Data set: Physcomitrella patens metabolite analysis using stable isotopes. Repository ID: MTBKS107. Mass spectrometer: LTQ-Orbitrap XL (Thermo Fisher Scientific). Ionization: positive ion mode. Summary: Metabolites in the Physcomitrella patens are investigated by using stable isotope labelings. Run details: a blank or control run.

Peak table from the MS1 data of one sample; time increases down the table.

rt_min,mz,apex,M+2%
56.61,709.516,1.3e4,-
56.61,916.835,1.3e4,-
56.61,890.819,9.2e3,-
56.61,1311.382,8.8e3,-
56.66,1086.326,9.7e3,-
56.71,880.478,2.8e4,-
56.71,1238.361,1.5e4,-
56.71,882.475,8.2e3,-
56.71,869.263,8.0e3,-
56.71,806.460,4.7e3,-
56.76,902.397,2.1e4,-
56.85,144.982,4.2e4,-
56.85,146.981,3.1e4,-
56.85,599.453,2.9e4,-
56.85,878.284,2.7e4,-
56.85,197.697,2.3e4,-
